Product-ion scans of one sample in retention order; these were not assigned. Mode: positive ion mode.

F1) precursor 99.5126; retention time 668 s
above 15% of base peak: 88.9981, 97.0115, 98.0080

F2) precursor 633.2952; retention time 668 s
above 15% of base peak: 223.0646, 225.0428, 226.0425, 250.1558, 299.0618, 310.1064, 338.1041, 340.1157, 356.0706, 357.0671, 373.0984, 587.2532, 588.2612, 633.2959

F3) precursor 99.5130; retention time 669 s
above 15% of base peak: 74.9358, 97.0100, 98.0094

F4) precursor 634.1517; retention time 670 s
above 15% of base peak: 634.1495 | below 15%: 225.0593, 227.0404, 300.0631, 301.0573, 310.1091, 338.1017, 356.0745, 357.0669, 358.0693, 372.1066, 373.0992, 374.1008, 587.2507

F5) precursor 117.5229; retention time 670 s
above 15% of base peak: 76.9346, 115.9653

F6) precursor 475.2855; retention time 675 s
above 15% of base peak: 259.0979, 313.1432, 475.2821 | below 15%: 133.1001, 203.0325, 255.0682, 257.0785, 271.0958, 273.1142, 285.1088, 299.1244, 314.1486, 351.1597, 419.2179

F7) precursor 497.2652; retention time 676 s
above 15% of base peak: 497.2693 | below 15%: 77.0096, 115.9631, 243.1564, 250.1592, 251.1631, 284.8138, 295.8830, 310.0283, 336.1310, 356.2051, 394.7437, 472.3444, 494.5656

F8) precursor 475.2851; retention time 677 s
above 15% of base peak: 203.0329, 257.0803, 313.1428, 314.1493, 475.2859 | below 15%: 161.1290, 204.1955, 229.0838, 251.0663, 259.0881, 271.0970, 273.1178, 341.7233, 420.2263

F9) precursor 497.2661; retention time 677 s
above 15% of base peak: 250.1584, 494.5779, 497.2662 | below 15%: 166.9900, 175.1486, 183.1015, 232.9836, 251.1589, 267.0997, 303.0990, 309.1356, 448.1690, 464.1390, 470.4025

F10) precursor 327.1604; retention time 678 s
above 15% of base peak: 261.8993, 285.1082, 327.1574 | below 15%: 147.0451, 185.0473, 210.8814, 229.0446, 239.0693, 259.0927, 271.0944, 279.9061, 284.2916, 284.9050, 297.1145

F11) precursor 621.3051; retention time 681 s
above 15% of base peak: 621.3085 | below 15%: 431.1875, 433.2347, 445.1980, 447.2122, 460.2306, 461.2326, 462.2357, 473.2400, 505.2361, 533.2560, 561.2900, 562.2968, 593.2805

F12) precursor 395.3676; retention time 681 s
above 15% of base peak: 159.1166, 241.1967, 308.8035, 354.8102, 393.2913, 395.3645 | below 15%: 85.0950, 125.1248, 143.0933, 147.1159, 175.1440, 207.2179, 215.1775, 311.0647

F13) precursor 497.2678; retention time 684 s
above 15% of base peak: 497.2669 | below 15%: 107.9668, 127.0717, 251.1043, 258.1001, 306.1199, 335.1223, 434.1701, 493.8975, 494.3677, 494.5356, 494.5704, 495.2368, 495.5730

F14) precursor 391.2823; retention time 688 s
above 15% of base peak: 149.0248, 167.0357, 279.1684, 336.1652, 389.7773 | below 15%: 150.0229, 165.0050, 167.0014, 236.0190, 261.1346, 293.2270, 353.8051, 378.2131, 389.1301

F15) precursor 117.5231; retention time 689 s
above 15% of base peak: 74.9380, 94.9478, 115.9613

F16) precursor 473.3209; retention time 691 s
above 15% of base peak: 249.0669, 305.1276, 313.1427, 361.1929, 362.1967, 417.2551, 473.3199 | below 15%: 184.8838, 250.1585, 306.1382, 313.1046, 418.2680, 466.9644, 470.3807

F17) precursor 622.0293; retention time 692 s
above 15% of base peak: 177.0558, 622.0290 | below 15%: 82.9508, 111.0204, 163.1573, 227.9411, 241.1481, 269.9446, 319.0819, 331.9590, 335.3631, 478.0026, 535.6570, 540.8498

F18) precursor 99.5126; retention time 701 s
above 15% of base peak: 88.0041, 97.0108, 98.0096 | below 15%: 89.0026

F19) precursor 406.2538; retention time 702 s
above 15% of base peak: 85.0278, 188.0219, 223.1001, 384.2404, 385.7439, 385.9037, 386.2443, 386.7349, 394.7456, 395.2216, 395.2641, 395.7479, 396.2512, 406.2515

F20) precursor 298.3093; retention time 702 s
above 15% of base peak: 298.3095 | below 15%: 83.0672, 123.1242, 184.8880, 189.0370, 193.9269, 231.0998, 233.9019, 256.9246, 257.0570, 270.8943, 280.2954, 283.1794, 296.3056

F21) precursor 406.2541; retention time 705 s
above 15% of base peak: 85.0283, 86.0327, 145.0488, 228.0327, 242.0569, 384.2459, 385.7429, 386.2423, 387.2282, 387.7361, 388.7457, 394.7469, 395.7364, 396.7441

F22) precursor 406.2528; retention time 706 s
above 15% of base peak: 87.0460, 241.0358, 385.7412, 386.2404, 386.7695, 394.7513, 395.2404, 395.7465 | below 15%: 156.0001, 189.0039, 384.2458, 386.7377, 387.0857, 396.2470

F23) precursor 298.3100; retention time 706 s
above 15% of base peak: 175.0464, 231.1021, 298.3090 | below 15%: 90.9761, 184.8654, 184.8836, 192.1829, 200.1288, 216.8850, 230.0486, 232.1033, 233.8973, 254.8613, 256.0564

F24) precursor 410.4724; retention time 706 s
above 15% of base peak: 410.4754 | below 15%: 81.0676, 145.0521, 185.0138, 242.2971, 242.9912, 260.9957, 285.8284, 361.8128, 384.2264, 387.7376, 391.3352, 396.2394, 397.2383

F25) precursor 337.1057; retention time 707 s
above 15% of base peak: 337.1033 | below 15%: 105.0961, 109.0963, 111.1171, 204.8952, 209.0746, 221.0178, 266.1294, 272.8747, 291.8960, 293.7622, 296.8940, 308.0907, 335.2207

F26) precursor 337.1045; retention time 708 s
above 15% of base peak: 226.0567, 337.1078 | below 15%: 116.0543, 128.1109, 152.0717, 162.9080, 205.8755, 218.8728, 221.9930, 250.1884, 282.0791, 290.9767, 296.3336, 328.0690

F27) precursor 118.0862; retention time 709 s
above 15% of base peak: 118.0867 | below 15%: 115.9659

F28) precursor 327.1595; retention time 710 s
above 15% of base peak: 239.0684, 261.8940, 271.0992, 272.1008, 279.9075, 284.9109, 285.1166, 327.1570 | below 15%: 185.0620, 217.0541, 233.9000, 243.8842, 286.1157, 297.1156

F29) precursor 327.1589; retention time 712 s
above 15% of base peak: 239.0725, 261.8968, 271.1019, 327.1574 | below 15%: 228.8908, 229.0493, 238.8801, 241.0462, 243.8855, 263.8882, 279.9048, 280.9076, 285.1103, 297.1167

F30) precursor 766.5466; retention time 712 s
above 15% of base peak: 250.1584, 766.5399 | below 15%: 97.1025, 205.0517, 272.0982, 292.2128, 324.7831, 429.7934, 532.4617, 547.6516, 575.5226, 590.5198, 637.6118, 764.5198

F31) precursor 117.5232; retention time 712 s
above 15% of base peak: 97.9951, 99.0093

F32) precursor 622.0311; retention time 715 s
above 15% of base peak: 622.0306 | below 15%: 190.9029, 217.9256, 263.9122, 267.9430, 299.0718, 321.1176, 331.9579, 345.2397, 356.9483, 396.3914, 603.4230, 618.9058, 619.3709

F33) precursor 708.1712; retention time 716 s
above 15% of base peak: 708.1707 | below 15%: 87.0445, 225.0451, 287.0160, 299.0659, 300.0703, 301.0559, 355.0663, 357.0635, 358.0695, 373.0988, 374.0968, 431.0907, 705.2095

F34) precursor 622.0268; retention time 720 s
above 15% of base peak: 622.0297 | below 15%: 118.9796, 142.9453, 145.0152, 155.0259, 212.9781, 247.9339, 270.3214, 304.0638, 335.0571, 338.9827, 370.0689, 395.9840, 601.3336

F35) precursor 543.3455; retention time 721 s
above 15% of base peak: 229.0864, 257.0821, 258.0842, 259.1114, 313.1448, 314.1463, 315.1587, 475.2788 | below 15%: 81.0743, 215.0366, 215.0696, 229.2008, 270.0840, 540.4212

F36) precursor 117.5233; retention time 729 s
above 15% of base peak: 76.9314, 94.9343

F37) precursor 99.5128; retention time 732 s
above 15% of base peak: 79.0010, 89.0035, 96.9894, 97.0078, 97.0738, 98.0088

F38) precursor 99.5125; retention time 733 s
above 15% of base peak: 88.0041, 89.5396, 99.5154

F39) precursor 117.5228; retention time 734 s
above 15% of base peak: 85.0392, 96.5149

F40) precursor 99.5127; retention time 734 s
above 15% of base peak: 79.0073, 88.0077, 97.0095 | below 15%: 98.0043

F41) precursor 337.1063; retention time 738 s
above 15% of base peak: 337.1030 | below 15%: 90.9748, 114.0906, 169.8698, 174.1277, 220.2048, 266.9825, 272.1878, 288.8780, 296.3293, 308.8737, 310.1124, 321.3211, 335.1854

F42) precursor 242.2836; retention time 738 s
above 15% of base peak: 114.9570, 115.9652, 131.0483, 132.0580, 141.9831, 155.0623, 155.0850, 197.0591, 212.0871, 219.0150, 220.8660, 226.9457, 227.0751, 228.8907

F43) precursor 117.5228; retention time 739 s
above 15% of base peak: 94.9401, 104.9230

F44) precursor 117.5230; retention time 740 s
above 15% of base peak: 76.9341, 111.9668, 112.9515

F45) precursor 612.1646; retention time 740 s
above 15% of base peak: 223.0636, 225.0439, 297.0850, 299.0633, 300.0600, 355.0700 | below 15%: 224.0646, 226.0423, 281.0520, 285.0115, 298.0836, 301.0556, 371.0968, 373.0852

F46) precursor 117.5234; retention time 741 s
above 15% of base peak: 94.9456

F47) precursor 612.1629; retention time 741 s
above 15% of base peak: 223.0641, 225.0449, 285.0108, 297.0822, 299.0614, 300.0635, 355.0685, 356.0706, 371.1017, 373.0813 | below 15%: 207.0333, 224.0657, 281.0508, 612.1669

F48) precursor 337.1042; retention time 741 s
above 15% of base peak: 337.1023 | below 15%: 88.0741, 95.0840, 109.1019, 118.9663, 140.1075, 163.1520, 190.9004, 197.0669, 219.9081, 225.0407, 229.0838, 310.0691, 326.9003

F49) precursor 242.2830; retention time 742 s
above 15% of base peak: 183.0820, 242.2866 | below 15%: 109.0375, 121.0986, 131.0529, 141.9823, 161.1287, 161.9727, 174.8871, 185.0748, 189.0546, 197.9926, 200.0476, 201.8944

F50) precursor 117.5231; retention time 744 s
above 15% of base peak: 76.9300, 77.9318, 94.9439, 103.9481, 104.0138

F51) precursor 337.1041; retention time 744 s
above 15% of base peak: 337.1053 | below 15%: 97.0990, 151.1331, 165.0741, 190.9882, 196.8620, 213.9971, 221.0592, 237.2564, 266.0627, 298.8784, 301.1689, 311.1610, 335.2060

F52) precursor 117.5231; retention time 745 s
above 15% of base peak: 76.9344, 92.9454, 94.9443, 95.9508

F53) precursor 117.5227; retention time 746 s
above 15% of base peak: 76.9344, 80.9374, 94.9398, 98.9637, 112.9530

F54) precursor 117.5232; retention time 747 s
above 15% of base peak: 76.9153, 77.9009, 94.9411, 112.9541

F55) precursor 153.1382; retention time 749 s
above 15% of base peak: 80.9945, 153.1368 | below 15%: 110.0674, 116.9734, 124.0859, 142.9625

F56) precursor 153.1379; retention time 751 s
above 15% of base peak: 153.1389 | below 15%: 110.0698, 136.9299

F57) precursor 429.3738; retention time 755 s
above 15% of base peak: 165.0896, 233.1491, 429.3761 | below 15%: 90.9731, 147.0643, 158.9615, 187.1165, 190.9004, 191.1085, 199.1260, 286.8131, 301.9517, 399.7941, 427.3369

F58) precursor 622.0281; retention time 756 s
above 15% of base peak: 190.9094, 622.0369 | below 15%: 80.9480, 164.9562, 243.1697, 272.1982, 308.8383, 411.9792, 413.9815, 452.7199, 477.9911, 619.2897, 619.3625, 619.4693

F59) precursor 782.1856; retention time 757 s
above 15% of base peak: 299.0696, 357.0679, 782.1861 | below 15%: 225.0529, 227.0479, 285.0104, 300.0618, 356.0880, 359.0334, 361.0216, 371.1039, 447.1212, 780.5071, 780.6182

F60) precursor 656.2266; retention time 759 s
above 15% of base peak: 223.0647, 239.0939, 251.0893, 285.0137, 299.0612, 355.0709, 357.0748, 371.1019, 373.0820, 445.1172, 577.1236, 593.1527, 594.1677, 653.4694

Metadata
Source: Citrus sinensis
MS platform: maXis 4G
Preparation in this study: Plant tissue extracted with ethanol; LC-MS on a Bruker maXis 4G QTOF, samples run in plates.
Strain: Valencia
Health: Unclassified
Hlb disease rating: 2.5
Material: Roots
Genotype: rootstock: Swingle
Dataset: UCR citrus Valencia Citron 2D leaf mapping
